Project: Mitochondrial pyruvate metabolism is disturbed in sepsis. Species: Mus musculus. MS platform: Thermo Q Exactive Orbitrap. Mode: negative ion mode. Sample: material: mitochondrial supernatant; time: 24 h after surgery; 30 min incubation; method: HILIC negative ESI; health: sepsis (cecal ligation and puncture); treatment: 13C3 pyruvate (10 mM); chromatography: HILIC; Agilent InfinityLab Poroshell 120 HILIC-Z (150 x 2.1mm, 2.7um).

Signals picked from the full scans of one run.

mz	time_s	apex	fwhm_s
239.148	1517	3.1e5	30
285.217	1517	3.1e5	21
297.217	1517	2.2e6	29
113.024	1517	2.0e6	476
355.258	1517	1.6e6	25
539.370	1517	1.5e6	15
209.105	1517	1.5e6	16
280.154	1517	1.0e6	75
301.212	1517	1.0e6	17
207.150	1517	9.4e5	19
625.443	1517	7.3e5	11
302.232	1517	7.3e5	81
351.263	1517	6.8e5	24
194.082	1517	4.5e5	52
400.233	1517	4.3e5	12
271.202	1517	3.7e5	66
372.321	1518	3.6e5	29
86.061	1518	3.1e5	60
314.224	1520	4.6e5	14
394.220	1520	3.0e5	10
252.160	1521	2.0e6	71
312.126	1521	1.4e6	12
241.191	1521	1.0e6	17
172.958	1521	5.5e5	57
328.248	1521	4.6e5	22
271.173	1521	3.7e5	18
303.191	1521	2.8e6	20
151.076	1521	3.2e5	13
185.118	1521	3.2e5	20
537.354	1522	4.0e5	12
553.385	1523	1.5e6	9
536.370	1523	4.7e5	12
356.261	1523	3.7e5	20
425.337	1523	6.7e6	21
481.328	1523	1.1e6	11
467.312	1523	1.1e6	13
154.124	1523	1.0e6	13
413.301	1523	9.7e5	21
484.339	1523	5.2e5	18
184.170	1524	1.6e6	14
580.470	1524	5.7e5	14
355.294	1524	5.6e5	36
272.149	1524	7.0e5	19
236.201	1524	6.2e5	14
399.285	1524	4.0e5	26
322.161	1525	4.7e5	13
521.359	1525	3.4e5	10
240.155	1525	3.2e5	7
98.061	1526	4.1e6	37
253.144	1527	1.1e6	13
209.154	1527	3.7e5	11
171.150	1527	1.7e6	17
523.375	1527	1.4e6	13
264.243	1527	5.5e5	27
291.170	1527	3.2e5	14
257.186	1528	3.8e6	19
426.340	1528	1.8e6	17
371.253	1528	1.4e6	20
342.190	1528	7.9e5	44
210.077	1528	3.6e5	43
234.121	1528	3.5e5	14
525.391	1528	2.1e6	8
498.354	1528	8.0e5	13
213.149	1528	7.8e5	21
343.230	1530	1.6e6	59
512.379	1530	4.2e5	19
285.225	1530	1.9e6	21
325.211	1530	1.1e6	40
87.046	1530	6.8e5	5
343.258	1531	5.2e6	22
317.206	1531	1.5e6	21
511.375	1531	1.3e6	17
320.198	1531	1.1e6	22
350.232	1531	8.8e5	13
293.162	1531	3.7e5	21
142.124	1532	6.4e6	24
139.076	1532	9.9e5	45
199.153	1532	3.7e5	24
283.238	1532	2.1e6	46
284.131	1532	8.7e5	15
322.195	1532	3.0e5	16
233.118	1533	2.2e6	17
423.249	1533	3.2e5	20
371.290	1534	3.9e5	55
198.150	1534	2.8e6	28
143.127	1535	5.2e5	29
315.179	1535	4.1e5	11
386.253	1535	3.8e5	31
297.181	1536	3.6e5	31
399.249	1536	3.5e5	52
342.299	1538	7.5e6	16
337.284	1538	2.4e6	41
339.227	1538	1.8e6	34
260.165	1538	6.9e5	17
356.278	1538	4.0e5	27
397.306	1538	1.2e6	61
212.137	1540	8.9e5	16
255.179	1540	3.9e5	22
144.111	1540	3.2e5	12
338.195	1540	8.4e5	33
253.163	1540	3.0e5	45
282.170	1541	3.1e6	31
201.149	1541	1.6e6	13
183.139	1541	1.4e6	36
127.113	1541	3.6e5	23
227.128	1542	1.8e6	14
211.134	1543	6.7e6	24
328.284	1543	5.1e6	17
145.087	1543	1.3e6	144
226.181	1543	1.7e6	38
379.222	1543	5.8e5	26
215.165	1543	3.2e5	10
215.148	1543	3.1e5	20
329.287	1544	9.7e5	20
196.170	1544	6.5e5	16
310.237	1544	4.6e5	25
286.201	1545	1.8e6	28
495.343	1545	3.4e5	22
318.227	1546	1.0e6	48
337.211	1546	9.7e5	13
363.227	1546	8.6e5	14
357.310	1546	7.2e5	42
220.134	1546	5.7e5	24
214.144	1546	2.4e6	44
327.227	1546	1.8e6	40
243.159	1546	1.1e6	12
251.152	1546	3.0e5	16
267.207	1547	7.6e5	38
359.225	1547	4.2e5	62
193.123	1547	5.2e5	26
287.204	1547	3.3e5	18
366.190	1548	3.1e5	27
334.177	1548	3.1e5	19
324.180	1549	7.5e5	70
321.253	1549	5.5e5	17
248.165	1549	3.5e5	57
304.167	1549	3.1e5	25
282.198	1549	3.5e5	20
393.238	1549	3.4e5	28
308.185	1550	1.5e6	24
301.220	1550	3.2e5	21
283.103	1550	2.4e6	240
252.196	1550	1.5e6	40
359.253	1550	1.4e6	37
297.046	1550	4.7e5	15
100.077	1551	8.8e5	68
185.118	1551	4.1e5	16
250.217	1551	3.8e5	12
325.284	1551	3.6e5	37
155.108	1551	8.1e5	42
262.144	1551	5.7e5	17
309.188	1551	3.2e5	16
320.185	1551	3.2e5	21
160.893	1552	5.1e5	93
336.193	1552	3.4e5	18
445.186	1552	3.1e5	11
310.201	1553	8.7e6	16
264.196	1553	2.6e6	53
196.134	1553	2.4e6	31
298.274	1553	1.3e6	28
225.025	1553	1.1e6	13
383.290	1553	6.6e5	34
170.910	1553	5.2e5	63
321.217	1553	3.1e5	28
102.056	1553	2.1e6	17
159.894	1553	4.5e5	101
240.196	1553	3.4e5	18
224.027	1554	1.7e6	14
368.206	1554	5.1e5	121
319.214	1554	3.7e5	14
283.190	1554	3.6e5	21
359.195	1554	3.3e5	11
370.233	1554	4.0e5	18
398.309	1554	3.1e5	35
240.059	1555	5.3e6	14
329.243	1555	2.0e6	20
156.895	1555	3.8e5	107
192.139	1556	8.3e5	39
224.031	1556	5.6e5	13
269.222	1556	3.5e5	27
253.163	1556	3.2e5	11
291.170	1557	6.8e5	18
415.353	1557	3.4e5	22
338.268	1557	3.0e5	14
325.200	1558	5.4e5	20
282.225	1558	4.0e5	23
342.246	1558	3.9e5	33
411.321	1558	6.9e5	66
335.209	1558	5.4e5	18
309.181	1558	3.6e5	26
399.285	1558	3.6e5	26
186.150	1559	1.8e6	30
292.191	1559	1.7e6	16
316.211	1559	1.4e6	22
174.908	1559	6.0e5	81
330.246	1559	4.6e5	14
343.222	1559	3.6e5	13
158.893	1559	3.1e5	6
176.909	1559	8.4e5	101
175.909	1559	3.5e5	54
293.222	1559	3.1e5	13
339.190	1559	3.0e5	12
335.251	1560	7.2e5	16
484.375	1562	4.7e5	17
90.019	1562	3.4e5	9
172.909	1562	3.3e5	58
334.248	1562	3.5e6	16
99.009	1563	8.4e5	23
281.175	1563	3.1e5	20
182.155	1563	3.0e5	19
322.201	1564	7.3e5	25
315.199	1564	3.2e5	9
237.136	1565	5.4e5	29
427.353	1565	4.9e5	32
340.284	1565	3.1e5	7
314.232	1565	7.9e5	47
354.226	1566	7.6e6	18
327.263	1566	4.7e5	21
178.911	1566	3.7e5	91
492.344	1566	3.5e5	31
187.134	1566	8.0e5	14
353.315	1566	3.3e5	15
485.195	1566	3.3e5	7
173.909	1567	5.7e5	95
357.274	1567	4.5e5	25
401.337	1567	3.1e5	22
386.309	1568	8.9e5	32
469.364	1568	4.4e5	49
346.258	1568	3.6e5	21
313.164	1568	3.6e5	10
432.322	1568	3.4e5	49
257.194	1569	3.3e5	27
385.305	1569	3.6e6	31
255.179	1569	4.6e5	39
223.121	1570	3.2e5	13
365.243	1572	2.3e6	21
279.207	1572	1.6e6	25
335.232	1572	6.0e5	52
296.131	1572	5.4e5	19
185.118	1572	3.9e5	17
397.233	1572	3.8e5	38
194.155	1572	8.3e5	23
320.198	1572	8.1e5	23
359.209	1572	4.3e5	19
350.195	1572	4.0e5	87
372.201	1572	3.8e5	34
354.263	1572	3.2e5	14
423.321	1572	3.2e5	56
224.129	1573	3.5e6	26
326.196	1573	2.2e6	139
239.067	1573	1.6e6	12
395.254	1573	1.2e6	15
267.215	1573	6.8e5	18
384.201	1573	5.1e5	21
381.310	1573	3.5e5	23
322.195	1573	3.1e5	9
368.315	1573	6.1e5	17
366.238	1573	3.3e5	12
384.257	1574	1.1e6	20
220.146	1574	3.5e5	10
112.002	1574	3.4e5	15
396.257	1574	3.1e5	7
323.232	1575	3.0e6	22
221.154	1575	8.3e5	13
143.127	1575	4.0e5	18
416.020	1576	1.6e6	15
236.105	1576	1.1e6	12
264.159	1576	6.9e5	55
429.296	1576	3.0e5	12
383.253	1576	5.0e6	20
140.108	1576	2.2e6	22
298.220	1576	3.6e5	16
225.160	1576	3.4e5	14
393.347	1577	3.6e5	29
303.227	1577	3.5e5	20
225.132	1577	4.9e5	24
327.199	1577	4.8e5	35
326.232	1578	8.0e6	20
167.071	1579	3.2e5	26
315.191	1580	7.3e5	22
251.176	1580	4.3e5	23
296.204	1580	3.6e5	28
250.144	1580	1.2e6	51
309.169	1580	5.0e5	16
309.253	1581	4.0e5	15
239.165	1581	5.5e5	26
210.186	1581	3.1e5	9
334.177	1581	3.1e5	32
236.128	1582	4.3e6	22
227.176	1582	1.7e6	15
183.186	1582	1.6e6	14
296.222	1582	5.8e5	20
351.227	1582	5.3e5	45
255.171	1582	4.1e5	50
174.113	1582	7.2e5	150
381.238	1582	6.4e5	108
181.171	1583	3.5e5	11
435.285	1584	4.0e5	21
387.248	1584	3.7e5	26
425.301	1584	3.1e5	13
409.342	1584	3.1e5	13
250.180	1585	1.1e6	45
363.227	1585	9.7e5	23
254.212	1585	6.0e5	17
334.201	1585	4.4e5	148
357.209	1585	3.1e5	14
86.061	1585	3.1e5	9
296.149	1585	3.0e5	6
239.128	1586	3.4e6	15
403.236	1586	3.9e5	10
411.249	1586	3.4e5	24
306.170	1587	1.9e6	18
449.265	1587	3.8e5	19
284.241	1587	3.5e5	18
182.155	1588	3.1e5	10
195.139	1588	8.4e5	14
167.108	1588	3.4e5	24
113.022	1589	3.0e6	37
344.261	1589	1.2e6	25
251.152	1589	4.1e5	20
309.181	1589	4.0e5	21
594.412	1589	3.5e5	7
407.254	1589	6.4e5	17
259.181	1589	5.2e5	18
347.209	1589	4.1e5	22
236.165	1590	9.4e5	36
538.386	1590	3.2e5	7
371.253	1591	6.7e6	17
343.258	1591	5.9e6	26
311.232	1591	1.7e6	26
216.160	1591	1.6e6	15
240.196	1591	6.8e5	20
238.217	1591	6.1e5	14
370.167	1591	5.1e5	14
391.258	1591	4.5e5	16
212.069	1591	3.4e5	59
131.071	1591	3.3e5	11
213.074	1591	3.1e5	18
409.342	1591	3.1e5	5
427.280	1591	4.6e6	16
299.232	1591	1.9e6	19
413.337	1591	1.2e6	16
370.222	1591	1.1e6	32
368.152	1591	9.8e5	38
412.269	1591	5.4e5	26
396.310	1591	4.3e5	17
377.243	1591	4.0e5	24
419.104	1591	3.4e5	22
327.191	1591	3.3e5	3
816.573	1591	3.1e5	17
340.211	1592	5.9e6	70
388.316	1592	6.9e5	9
496.338	1592	5.9e5	13
324.180	1592	4.2e5	53
499.374	1592	4.1e5	10
241.155	1592	3.5e5	38
509.359	1592	2.3e6	17
329.206	1592	9.3e5	16
99.006	1592	7.8e5	46
382.222	1592	5.1e5	137
414.369	1592	5.0e5	26
413.264	1592	4.9e5	111
359.289	1592	4.8e5	10
219.142	1592	4.4e5	384
305.162	1592	4.2e5	16
285.189	1592	3.6e5	20
171.150	1592	3.1e5	6
341.206	1592	3.1e5	30
337.248	1592	3.0e5	5
318.182	1593	3.7e6	22
181.009	1593	1.4e6	24
379.331	1593	8.6e5	9
313.248	1593	7.0e5	20
453.369	1593	6.9e5	19
399.249	1593	4.3e5	75
384.310	1593	3.5e5	9
194.082	1593	3.3e5	24
134.025	1593	3.0e5	4
269.186	1593	5.9e6	15
380.254	1593	1.0e6	15
439.353	1593	9.1e5	42
238.181	1593	8.5e5	35
253.167	1593	8.0e5	14
321.253	1593	5.8e5	21
279.178	1593	4.3e5	11
455.275	1593	4.2e5	17
293.222	1593	3.4e5	21
199.145	1594	7.9e6	15
116.921	1594	4.8e6	209
99.926	1594	3.7e6	216
132.923	1594	3.6e6	205
117.919	1594	1.3e6	171
325.200	1594	9.3e5	16
251.050	1594	7.6e5	15
303.003	1594	5.7e5	11
229.163	1594	3.5e5	22
127.001	1595	5.6e6	30
99.009	1595	9.3e5	132
98.939	1595	7.8e5	70
256.227	1595	7.6e5	17
